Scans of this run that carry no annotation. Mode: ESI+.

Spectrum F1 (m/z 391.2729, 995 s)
{"mz": [91.0486,105.0675,106.0684,107.0865,109.0951,117.0628,119.0846,131.0830,133.0928,309.2520,319.2428,337.2520,338.2535,354.2788,355.2653,356.2653,357.2705,371.2708,372.2898,373.2778,374.2816],
 "rel": [0.03,0.11,0.02,0.06,0.02,0.02,0.05,0.02,0.03,0.04,0.11,0.31,0.10,0.61,1.00,0.28,0.04,0.03,0.11,0.11,0.04]}

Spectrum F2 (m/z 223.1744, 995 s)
{"mz": [91.0444,92.0445,95.0833,96.0747,97.0018,97.0887,100.1030,102.0391,104.0528,104.9457,109.0974,110.0710,112.9849,120.0437,121.0535,125.0833,127.0442,144.0721],
 "rel": [1.00,0.31,0.39,0.84,0.31,0.23,0.31,0.29,0.21,0.07,0.25,0.27,0.13,0.24,0.34,0.20,0.13,0.31]}

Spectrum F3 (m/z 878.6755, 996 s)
{"mz": [109.0963,338.2702,355.2674,356.2622,357.2673,363.3099,364.3107,365.3152,373.2787,374.2829,375.2812,381.3149,382.3159,383.3198,384.3166,399.3329,400.3287,401.3250,417.3375,418.3410,419.3458,426.3130,427.3169,453.3567,454.3580,455.3647,470.3836,471.3890,472.3946,475.3408,826.6351,844.6514,862.6478,862.9860,863.6452,864.6642],
 "rel": [0.13,0.08,0.55,0.63,0.15,0.28,0.40,0.16,0.26,0.20,0.09,0.86,1.00,0.22,0.08,0.49,0.55,0.17,0.42,0.53,0.11,0.19,0.17,0.37,0.24,0.12,0.69,0.92,0.41,0.13,0.09,0.10,0.71,0.11,0.96,0.21]}

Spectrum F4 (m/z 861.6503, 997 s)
{"mz": [109.1010,266.1724,272.1988,309.2630,316.2876,355.2620,356.2696,363.3081,364.2997,365.2889,373.2740,375.3234,381.3112,382.3193,383.3233,399.3179,400.3339,401.3107,411.2252,412.2524,417.3428,418.3331,419.3236,435.3271,453.3590,454.3537,455.3637,455.5262,456.2026,456.3787,457.3580,475.3266,571.2409,668.1907,826.6062,844.6404],
 "rel": [0.08,0.07,0.06,0.07,0.27,0.16,0.11,0.16,0.15,0.08,0.11,0.06,0.26,0.47,0.12,0.46,0.24,0.07,0.08,0.32,0.18,0.25,0.12,0.09,0.07,1.00,0.36,0.07,0.17,0.08,0.08,0.16,0.07,0.06,0.17,0.07]}

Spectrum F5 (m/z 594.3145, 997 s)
{"mz": [99.0351,167.1003,273.1245,276.2221,277.2152,279.0827,282.0819,291.1458,294.2422,295.1158,318.0489,324.1061,328.1281,341.1608,343.1298,345.1556,345.2672,346.1766,347.0873,355.2621,359.1611,361.1466,363.1602,367.0995,373.2559,402.1252,413.2945,435.1348,445.2313,455.1182,457.1137,464.1976,506.1796,592.1783,592.3212,594.3107],
 "rel": [0.05,0.05,0.06,0.06,0.08,0.07,0.07,0.05,0.06,0.05,0.05,0.05,0.06,0.06,0.05,0.15,0.05,0.07,0.07,0.09,0.34,0.06,0.11,0.07,0.09,0.05,0.05,0.05,0.10,0.05,0.05,0.07,0.08,0.08,0.05,1.00]}

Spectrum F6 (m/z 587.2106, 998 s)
{"mz": [120.0366,271.1948,275.1187,275.2072,282.0891,291.0882,292.0945,293.2099,323.0809,345.0902,347.0957,355.1387,363.3073,373.1079,381.3029,382.1380,399.3329,400.2486,400.3273,411.0914,417.0975,417.3669,418.0690,418.3281,420.1266,427.1155,431.2821,432.2847,454.1154,471.2047,483.1532,549.4924,552.1635,584.2353,585.1962,587.2109],
 "rel": [0.04,0.02,0.02,0.03,0.01,0.02,0.02,0.01,0.01,0.02,0.02,0.01,0.01,0.02,0.06,0.02,0.04,0.02,0.02,0.02,0.02,0.02,0.02,0.02,0.02,0.03,0.02,0.01,0.02,0.02,0.02,0.02,0.02,0.02,0.02,1.00]}

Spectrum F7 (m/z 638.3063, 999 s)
{"mz": [255.1988,259.1035,277.1141,278.1187,310.2346,326.2650,327.1366,327.2524,327.3512,329.1594,341.1584,345.1544,346.1548,355.2564,363.1598,364.1540,373.2803,413.1766,426.3191,431.2003,432.1832,449.1926,464.2196,483.2181,499.2357,500.1610,504.1808,517.2448,518.2000,535.2477,603.2628,620.3804,621.2578,622.2587,636.2407,636.4011],
 "rel": [0.06,0.07,0.08,0.04,0.04,0.06,0.14,0.07,0.05,0.06,0.04,1.00,0.28,0.17,0.15,0.05,0.15,0.05,0.05,0.38,0.13,0.08,0.04,0.05,0.04,0.05,0.04,0.10,0.06,0.16,0.07,0.05,0.07,0.05,0.08,0.05]}

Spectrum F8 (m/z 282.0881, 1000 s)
{"mz": [91.0440,95.0784,96.0817,103.0522,105.0712,106.0936,108.0401,109.0483,111.0745,113.1033,114.0837,115.0577,116.1572,119.0529,120.0760,130.0699,135.0531,139.0518,140.0121,144.0355,144.0908,168.0575,235.7706,264.1273,265.1025,265.2192,265.7428,266.2033,267.2168,280.1104,282.0872],
 "rel": [0.12,0.20,0.08,0.09,0.10,0.06,0.53,0.35,0.07,0.07,0.12,0.09,0.05,0.07,0.08,0.06,0.30,0.06,0.05,0.08,0.10,0.06,0.02,0.06,0.11,0.06,0.03,0.15,0.05,0.04,1.00]}

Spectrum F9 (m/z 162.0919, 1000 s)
{"mz": [91.0476,103.0588,104.0428,104.9464,105.0680,115.0239,120.0544,121.0661,144.0319],
 "rel": [0.35,0.19,0.24,0.11,1.00,0.23,0.13,0.22,0.19]}

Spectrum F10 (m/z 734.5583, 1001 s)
{"mz": [107.0873,255.2048,256.2173,273.2209,274.2081,303.2216,310.2477,311.1945,326.2659,327.2743,328.2441,332.2144,337.2534,355.2630,356.2703,357.2598,363.1139,373.2691,374.2823,380.1128,391.2785,392.2862,406.2904,426.3188,427.3264,428.3160,441.0925,523.3266,699.4941,700.5298,715.4561,717.5261,718.5327,718.7584,719.5270,734.5634],
 "rel": [0.03,0.07,0.05,0.07,0.02,0.02,0.02,0.02,0.15,0.04,0.02,0.02,0.03,0.96,0.22,0.04,0.02,0.43,0.10,0.03,0.07,0.03,0.03,1.00,0.29,0.02,0.02,0.02,0.04,0.03,0.02,0.25,0.16,0.02,0.04,0.02]}

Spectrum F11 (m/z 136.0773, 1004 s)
{"mz": [55.2288,90.8151,91.0512,91.5951,92.0520,120.0369,120.1969],
 "rel": [0.15,0.04,1.00,0.08,0.12,0.28,0.03]}

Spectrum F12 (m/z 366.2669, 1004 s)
{"mz": [91.0433,93.0596,101.0555,105.0601,109.0417,111.0636,113.0604,119.0770,123.0922,126.0405,127.0190,129.0701,253.0234,265.0702,266.1002,269.1726,288.0763,291.0705,295.1288,305.2288,307.1464,318.1746,319.1205,323.1493,325.0428,330.2379,331.1100,332.2126,336.1434,347.0604,348.1661,348.2574,349.0938,350.2142,364.1060,364.3072],
 "rel": [0.47,0.68,0.32,0.64,0.31,0.29,0.33,0.37,0.42,0.41,0.32,0.30,0.29,0.32,0.29,0.37,0.45,0.41,0.37,0.30,0.29,0.41,0.32,0.34,0.35,0.36,0.40,0.36,0.42,0.59,0.54,0.41,1.00,0.59,0.67,0.43]}

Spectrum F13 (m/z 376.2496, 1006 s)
{"mz": [91.0488,93.0671,97.0463,104.0580,105.0661,109.0902,115.0481,118.0590,120.0451,149.1620,272.1048,279.2257,286.1370,287.1844,289.0960,298.1359,312.1503,322.2079,323.2139,325.0716,326.1742,328.0867,339.2487,340.0916,340.2174,341.1009,346.0764,354.1445,356.2619,357.2506,358.1382,358.2759,359.2144,360.1093,374.2769,376.2442],
 "rel": [0.38,0.20,0.20,0.25,0.72,0.23,0.46,0.37,0.33,0.21,0.35,0.20,0.20,0.21,0.20,0.30,0.23,0.27,0.31,0.26,0.22,0.25,0.31,0.20,0.50,0.22,0.33,0.22,1.00,0.70,0.31,0.98,0.28,0.21,0.95,0.67]}

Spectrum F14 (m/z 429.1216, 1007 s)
{"mz": [104.0474,105.0635,116.0460,120.0418,246.0618,264.0745,266.1177,274.0619,275.0638,285.1128,291.0748,294.2086,301.1044,308.1227,328.1684,344.2470,355.2585,356.2703,357.2726,366.2476,367.2477,369.1359,374.2822,382.3328,392.2156,393.0888,395.2221,396.2467,410.2120,411.1084,411.2693,412.1131,412.3157,414.2942,427.2594,429.1202],
 "rel": [0.06,0.04,0.04,0.05,0.05,0.09,0.05,0.41,0.11,0.04,0.11,0.05,0.04,0.04,0.05,0.06,0.07,0.26,0.06,0.04,0.04,0.05,0.14,0.07,0.05,0.08,0.05,0.04,0.06,0.61,0.11,0.17,0.04,0.21,0.13,1.00]}

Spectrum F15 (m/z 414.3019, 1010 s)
{"mz": [95.0793,105.0647,107.0825,109.0770,119.0783,135.1112,279.1247,279.1927,280.0999,293.1235,297.2041,299.1667,303.1319,313.0813,313.1740,317.0747,321.2267,322.0454,323.1158,331.1707,333.0945,339.2622,349.2397,354.1121,361.2238,368.2563,369.0974,376.1444,378.2396,379.1312,379.2633,395.1115,395.2942,396.2645,397.2648,412.1760],
 "rel": [0.62,0.82,0.61,0.49,0.72,0.43,0.54,0.66,0.73,0.44,0.45,0.74,0.44,0.43,0.52,0.42,0.77,0.59,0.42,0.48,1.00,0.61,0.52,0.49,0.55,0.46,0.61,0.46,0.45,0.69,0.97,0.80,0.92,0.97,0.54,0.68]}

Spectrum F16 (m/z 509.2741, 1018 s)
{"mz": [103.0532,105.0560,119.0444,120.0780,136.0729,263.1445,265.1272,279.1959,280.0793,283.1497,284.1297,301.1746,308.1272,311.1389,312.1412,317.1951,328.1951,337.1938,344.2041,346.2144,347.2139,351.2039,362.1975,363.2076,365.1927,377.1905,382.1914,410.2066,411.2053,438.1902,481.2768,483.2962,490.2584,491.2687,492.2736,507.1599],
 "rel": [0.08,0.06,0.11,0.36,0.32,0.07,0.04,0.06,0.05,0.45,0.07,0.13,0.04,1.00,0.16,0.11,0.04,0.13,0.06,0.45,0.06,0.05,0.15,0.07,0.10,0.06,0.04,0.53,0.11,0.07,0.14,0.04,0.09,0.04,0.04,0.04]}

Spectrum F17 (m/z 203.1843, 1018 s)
{"mz": [91.0452,103.0438,104.0406,105.0796,107.0828,109.0985,110.9730,111.0218,111.1029,115.0487,116.0986,120.0334,123.0010,135.0453,135.1073,145.0977],
 "rel": [1.00,0.45,0.10,0.25,0.53,0.26,0.20,0.13,0.08,0.07,0.22,0.24,0.29,0.08,0.19,0.25]}

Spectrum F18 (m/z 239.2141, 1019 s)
{"mz": [91.0465,92.0442,93.0634,95.0805,97.0939,98.0921,99.0365,99.0853,100.0730,105.0716,106.0701,107.0817,108.0749,109.0982,110.1023,110.9191,111.1026,115.0526,117.0656,119.0812,121.1034,122.0828,123.1229,124.0693,125.0886,126.0346,133.0989,136.0719,137.1262,139.1022,147.1197,148.1205,149.1211,151.1075,156.1114,163.1531],
 "rel": [0.27,0.10,0.25,1.00,0.29,0.06,0.09,0.08,0.07,0.85,0.20,0.47,0.06,0.42,0.11,0.06,0.13,0.11,0.06,0.41,0.35,0.07,0.11,0.07,0.21,0.13,0.14,0.11,0.06,0.15,0.09,0.08,0.09,0.07,0.06,0.06]}

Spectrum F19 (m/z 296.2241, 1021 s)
{"mz": [91.0493,93.0623,94.0308,95.0806,96.0765,97.0568,105.0682,106.0455,107.0593,109.0431,109.0992,111.0743,115.0493,117.0693,118.0808,119.0904,121.0522,123.1099,129.0425,130.0651,133.1040,134.0952,135.1190,149.0834,181.0961,205.0709,233.2061,243.1923,248.0796,261.1816,278.2325,279.0847,279.2103,280.0789,280.2248,282.0527],
 "rel": [0.38,0.39,0.09,0.71,0.36,0.17,0.54,0.11,1.00,0.14,0.33,0.16,0.09,0.15,0.08,0.08,0.20,0.11,0.09,0.12,0.09,0.08,0.13,0.09,0.08,0.10,0.09,0.10,0.08,0.77,0.22,0.10,0.14,0.08,0.14,0.37]}

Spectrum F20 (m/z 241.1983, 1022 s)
{"mz": [91.0459,93.0619,94.0659,95.0110,95.0824,96.0739,97.0763,100.0692,103.0563,104.0528,105.0656,106.0750,107.0745,108.0876,109.1042,111.0734,111.1354,113.0797,115.0426,116.1161,117.0549,118.0778,121.1092,123.0717,124.0826,127.0680,128.0563,133.1032,135.0452,137.1012,138.1358,141.0635,147.1148,152.1194,207.1128,222.1784],
 "rel": [0.72,0.07,0.05,0.09,0.23,0.40,0.05,0.10,0.05,0.06,1.00,0.20,0.23,0.04,0.08,0.10,0.08,0.09,0.07,0.13,0.11,0.08,0.16,0.08,0.19,0.06,0.05,0.11,0.08,0.09,0.15,0.07,0.08,0.06,0.05,0.07]}

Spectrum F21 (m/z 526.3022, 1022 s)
{"mz": [91.0503,103.0485,119.0453,120.0759,121.0895,136.0745,263.1457,283.1503,301.1875,311.1388,312.1388,313.1398,317.1866,335.0913,346.2121,347.2206,355.2812,356.2980,357.2982,362.2069,363.2187,365.1844,366.1868,374.2897,410.2085,411.2108,412.2054,438.2117,464.2460,481.2727,482.2827,508.1391,509.2776,510.2774,511.2775,524.3037],
 "rel": [0.05,0.05,0.03,0.38,0.05,0.20,0.07,0.15,0.12,0.48,0.14,0.03,0.06,0.03,0.68,0.17,0.03,0.10,0.07,0.42,0.09,0.08,0.04,0.03,1.00,0.18,0.06,0.03,0.07,0.49,0.13,0.03,0.34,0.12,0.03,0.06]}

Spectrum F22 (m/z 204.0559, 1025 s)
{"mz": [92.0434,93.0452,103.0496,105.0686,110.9832,111.9851,112.9778,115.0513,116.1008,118.0627,119.9597,120.0426,121.0448,122.1143,131.0631,133.0777],
 "rel": [0.18,0.05,0.31,0.64,0.12,0.05,0.05,0.05,0.15,0.05,0.02,1.00,0.07,0.06,0.04,0.06]}

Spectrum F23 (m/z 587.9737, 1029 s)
{"mz": [100.0704,105.0688,107.0812,109.0984,119.0828,121.0986,321.2534,339.2689,340.2701,356.2953,357.2969,358.3065,374.3067,375.3090],
 "rel": [0.05,0.02,0.03,0.02,0.02,0.02,0.06,0.13,0.04,1.00,0.27,0.04,0.22,0.07]}

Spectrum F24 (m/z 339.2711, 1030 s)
{"mz": [91.0526,95.0831,103.0481,104.0145,105.0673,107.0492,111.0788,120.0645,159.1053,170.0412,253.9292,259.0567,271.0728,273.0820,274.0696,279.2127,281.2624,284.0870,285.2263,287.1624,291.0933,301.0889,302.1039,305.2101,319.1024,319.2218,320.1035,321.0790,321.2766,322.2621,322.3907,323.2149,336.2714,337.1173,337.2628,339.2707],
 "rel": [0.08,0.14,0.15,0.30,0.12,0.10,0.08,0.08,0.08,0.07,0.07,0.10,0.12,0.12,0.44,0.12,0.11,0.16,0.07,0.09,0.12,0.21,0.20,0.08,0.35,0.21,0.19,0.18,0.32,0.17,0.11,0.15,0.07,0.20,0.11,1.00]}

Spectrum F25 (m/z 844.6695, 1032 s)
{"mz": [109.0964,273.1922,310.2543,318.1310,339.2657,340.2648,356.2885,357.3014,358.2909,363.3155,364.3073,374.2979,375.3146,381.3166,382.3138,399.3206,400.3286,400.4691,401.3500,417.3241,418.3423,435.3460,436.3344,437.1928,452.1913,453.1660,453.3553,454.2619,455.2233,456.1141,456.2066,457.1588,486.2150,792.6421,809.6429,844.6683],
 "rel": [0.10,0.10,0.21,0.13,0.10,0.11,0.12,0.18,0.11,0.16,0.37,0.11,0.17,0.79,0.77,1.00,0.65,0.11,0.12,0.56,0.66,0.19,0.26,0.14,0.10,0.18,0.38,0.21,0.28,0.18,0.21,0.20,0.11,0.09,0.16,0.10]}

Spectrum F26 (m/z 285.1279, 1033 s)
{"mz": [91.0468,103.0325,104.0526,105.0463,106.0571,107.0462,107.8453,111.0989,118.0346,120.0340,130.0701,132.0379,133.0552,142.0570,150.0601,167.0629,266.2202,268.2631,269.0836,270.1569,283.1299],
 "rel": [0.10,0.02,0.26,0.39,0.09,0.14,0.02,0.10,0.04,0.08,0.09,1.00,0.07,0.03,0.08,0.10,0.11,0.18,0.05,0.17,0.10]}

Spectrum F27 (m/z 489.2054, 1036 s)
{"mz": [100.0709,107.0799,146.0590,261.0984,263.0829,264.0681,281.0925,289.1373,295.2010,297.0851,299.1145,301.0966,305.0849,324.0994,324.1656,333.2685,335.2010,351.2582,353.1513,354.1406,356.2950,357.3063,361.2150,364.2504,395.1414,420.1393,426.2070,435.2635,453.3198,455.2972,469.2780,470.2766,471.2756,474.2737,487.3041,489.2008],
 "rel": [0.02,0.02,0.01,0.01,0.02,0.01,0.02,0.01,0.01,0.01,0.01,0.01,0.01,0.01,0.01,0.01,0.01,0.01,0.04,0.01,0.03,0.01,0.01,0.01,0.01,0.01,0.01,0.01,0.01,0.01,0.01,0.01,0.01,0.01,0.01,1.00]}

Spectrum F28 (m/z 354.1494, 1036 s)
{"mz": [91.0516,95.0774,105.0662,107.0767,119.0781,121.1258,131.0730,133.0921,135.1146,255.0820,260.1806,264.0641,274.2194,283.2064,284.1436,285.2270,290.2362,292.0596,293.9930,295.3296,301.2084,302.2248,307.0958,308.1402,309.1407,311.0974,317.0910,318.2307,319.2417,320.1902,321.2599,334.1431,336.1198,337.1984,339.2650,352.1099],
 "rel": [0.21,0.19,0.23,0.31,0.11,0.07,0.09,0.08,0.10,0.22,0.07,0.07,0.12,0.09,0.08,0.07,0.10,0.08,0.08,0.07,0.17,0.07,0.07,1.00,0.40,0.07,0.15,0.09,0.11,0.10,0.62,0.07,0.10,0.12,0.84,0.10]}

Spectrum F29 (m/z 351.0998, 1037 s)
{"mz": [91.0526,95.0023,95.0786,99.0308,101.0582,105.0712,109.0739,119.0786,120.0458,121.0591,146.0747,151.1030,220.1074,263.0691,265.0591,268.0484,273.0700,275.2432,287.0698,290.2142,291.0829,292.0723,299.0793,305.0877,307.2112,308.1381,314.1675,317.1310,323.1038,323.2455,333.0971,333.2795,334.1006,335.2023,349.2492,351.1014],
 "rel": [0.08,0.09,0.13,0.07,0.08,0.15,0.07,0.09,0.68,0.09,0.09,0.08,0.09,0.18,0.10,0.08,0.09,0.07,0.07,0.08,0.68,0.15,0.11,0.24,0.08,0.20,0.13,0.07,0.27,0.09,0.23,0.09,0.18,0.14,0.10,1.00]}

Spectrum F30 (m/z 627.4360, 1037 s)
{"mz": [120.0402,140.0626,146.0619,277.0986,278.1088,291.1694,311.2411,313.2406,329.1689,332.1870,333.1859,345.1171,356.1139,356.2860,365.1563,385.0979,394.0975,414.2992,431.3318,437.2351,458.1559,462.1905,470.1899,471.1750,472.0867,487.2382,492.2505,534.6260,567.2053,590.2819,591.4871,609.3396,610.2563,611.3818,624.3578,625.2980],
 "rel": [1.00,0.25,0.22,0.42,0.28,0.23,0.26,0.27,0.26,0.26,0.32,0.35,0.21,0.39,0.24,0.25,0.29,0.87,0.26,0.27,0.26,0.21,0.26,0.21,0.42,0.23,0.28,0.23,0.23,0.22,0.21,0.32,0.32,0.29,0.40,0.40]}

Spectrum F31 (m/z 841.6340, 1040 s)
{"mz": [257.0894,304.1804,321.2612,322.2562,332.2080,339.2655,340.2705,357.3004,375.2575,392.3083,393.1032,393.2057,393.2888,394.2299,395.1247,396.1905,414.2957,415.3018,416.2964,432.3122,433.3115,434.3129,450.0904,450.3235,451.1063,451.3232,452.3235,453.1671,453.3358],
 "rel": [0.02,0.06,0.06,0.06,0.02,0.09,0.13,0.02,0.02,0.03,0.03,0.05,0.07,0.06,0.12,0.02,0.52,0.39,0.08,0.21,0.18,0.05,0.02,1.00,0.03,0.78,0.23,0.02,0.04]}

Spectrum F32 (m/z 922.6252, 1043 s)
{"mz": [268.0631,282.2371,283.8358,285.2172,321.1266,328.2158,335.1523,352.0804,353.0491,362.2127,367.2075,410.0999,412.2356,414.3358,440.2303,447.1064,449.5183,450.3534,456.2036,459.2808,467.0568,472.3043,473.3086,474.3080,475.1895,475.3330,476.2887,477.2488,479.5021,489.1829,514.3551,547.1075,627.4259,789.3556,812.4959,817.2114],
 "rel": [0.06,0.06,0.11,0.07,0.07,0.09,0.06,0.06,0.07,0.06,0.13,0.06,0.06,0.06,0.07,0.07,0.07,0.08,0.08,0.06,0.07,1.00,0.75,0.17,0.09,0.21,0.09,0.09,0.06,0.08,0.07,0.06,0.07,0.07,0.06,0.06]}

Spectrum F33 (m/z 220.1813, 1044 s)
{"mz": [103.0505,104.0566,105.0674,106.0705,122.0951],
 "rel": [0.23,0.03,1.00,0.10,0.08]}

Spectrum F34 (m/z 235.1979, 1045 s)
{"mz": [85.0128,89.0074,91.0489,94.0112,95.0152,100.0673,101.0445,102.0709,105.0464,106.0353,107.0369,109.0833,111.1206,112.1407,115.0527,116.0971,118.1077,119.0725,120.0901,121.0846,121.1565,123.0569,129.0753,131.0915,136.0708,137.0747,146.0561,147.0900,161.1078,163.0871,165.0843,179.1169,192.0865,216.1931,217.1588,219.1449],
 "rel": [0.12,0.11,0.25,1.00,0.12,0.53,0.18,0.08,0.51,0.09,0.13,0.14,0.18,0.09,0.11,0.09,0.11,0.14,0.09,0.08,0.10,0.37,0.11,0.07,0.09,0.33,0.14,0.13,0.41,0.08,0.07,0.21,0.09,0.13,0.11,0.12]}

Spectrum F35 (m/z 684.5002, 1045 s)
{"mz": [105.0626,107.0752,109.1039,121.0934,321.2561,339.2610,340.2706,414.2996,415.3024,416.3159,432.1560,432.3105,433.3141,450.3216,451.3196],
 "rel": [0.04,0.02,0.02,0.03,0.05,0.07,0.04,1.00,0.36,0.04,0.02,0.65,0.15,0.52,0.12]}

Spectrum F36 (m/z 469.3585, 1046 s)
{"mz": [105.0536,107.0838,109.1039,111.1004,119.0794,120.0396,123.0570,132.0466,161.1173,235.1820,281.1159,320.1535,325.2614,331.1675,332.1696,334.1228,335.1477,361.2925,363.2975,364.3011,381.3210,382.3065,397.1971,397.3057,399.3304,400.3262,414.2995,415.3092,416.2893,417.3370,432.3149,433.2306,449.2875,453.3238,454.2545,467.2767],
 "rel": [0.18,0.12,0.16,0.06,0.14,0.07,0.10,0.10,0.07,0.35,0.06,0.06,0.07,0.19,0.16,0.06,0.07,0.07,0.21,0.06,0.80,0.16,0.06,0.12,0.51,0.20,1.00,0.39,0.12,0.34,0.11,0.06,0.07,0.10,0.07,0.06]}

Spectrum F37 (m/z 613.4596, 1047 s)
{"mz": [263.0805,271.2473,289.2371,292.2169,307.2408,317.1472,321.1847,334.1286,339.1457,345.2058,347.1015,348.1230,356.2800,364.2009,371.2196,374.2885,377.1298,377.2739,378.1338,378.2957,379.1640,380.2193,382.1519,401.2972,407.1382,410.2092,415.1278,416.1184,473.1447,499.1375,501.3018,551.2484,595.2765,595.4508,610.3876,613.4592],
 "rel": [0.30,0.44,0.40,0.35,0.41,0.32,0.30,0.36,0.30,0.36,1.00,0.42,0.32,0.36,0.38,0.55,0.42,0.38,0.31,0.48,0.37,0.54,0.53,0.31,0.33,0.31,0.30,0.30,0.35,0.30,0.34,0.33,0.31,0.34,0.35,0.78]}

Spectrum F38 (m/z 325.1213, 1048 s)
{"mz": [98.0644,102.0466,103.0455,104.0476,105.0337,106.0326,107.0778,115.0535,118.0564,120.0409,130.0540,132.0419,143.0759,144.0483,150.0677,255.1771,261.1040,262.1029,264.1131,271.0815,272.0932,273.0742,276.0802,288.1887,289.1091,290.1039,291.2042,292.2100,295.2621,306.1600,308.0991,308.2763,310.1965,310.2670,323.1273,323.2298],
 "rel": [0.10,0.08,0.20,0.47,0.36,0.15,0.15,0.45,0.14,0.15,0.26,1.00,0.09,0.11,0.10,0.08,0.12,0.11,0.08,0.86,0.18,0.08,0.09,0.08,0.95,0.41,0.20,0.08,0.10,0.17,0.08,0.08,0.16,0.16,0.08,0.16]}

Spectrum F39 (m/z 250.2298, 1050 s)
{"mz": [91.0490,92.0501,93.0633,94.0587,96.0516,97.1235,98.0579,100.0873,102.0414,103.0444,104.9958,105.0630,107.0893,108.0383,109.0959,110.0594,110.1208,110.9576,111.1351,112.0703,113.0539,116.1099,117.1323,118.0506,122.0955,123.1109,124.0692,129.0549,133.0403,134.0847,136.0991,143.0640,159.0237,163.1238],
 "rel": [1.00,0.15,0.23,0.12,0.13,0.06,0.23,0.08,0.11,0.09,0.05,0.41,0.12,0.07,0.20,0.08,0.05,0.03,0.12,0.40,0.10,0.33,0.03,0.16,0.09,0.11,0.29,0.08,0.09,0.09,0.09,0.08,0.09,0.13]}

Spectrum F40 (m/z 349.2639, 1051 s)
{"mz": [91.0499,94.0538,105.0492,115.0670,117.0778,118.0592,120.0579,134.0537,141.0830,146.0566,156.0858,235.1749,263.1139,265.1209,270.2026,274.1251,278.1680,285.2538,286.0713,287.2042,288.0851,288.2210,290.0836,294.2175,311.2337,312.1381,314.1661,315.1800,329.2133,331.1400,332.1321,332.2414,339.1375,340.1635,347.2358,349.2620],
 "rel": [0.07,0.08,0.09,0.10,0.08,0.07,0.08,0.09,0.08,0.07,0.09,0.08,0.07,0.12,0.07,0.08,0.09,0.08,0.07,0.63,0.11,0.19,0.07,0.07,0.08,0.14,0.09,0.07,0.18,0.12,0.14,0.13,0.07,0.07,1.00,0.14]}

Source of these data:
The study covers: Salinispora, Pseudomonas stutzeri, Pseudomonas plecoglossicida, Bacillus velezensis
Mass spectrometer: micrOTOF-Q II
Preparation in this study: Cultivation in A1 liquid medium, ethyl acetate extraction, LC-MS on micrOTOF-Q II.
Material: culture extract
Medium: A1 liquid medium
Extract: ethyl acetate
Dataset: Dataset Creation from GNPS Molcular Networking - LOTE03
MassIVE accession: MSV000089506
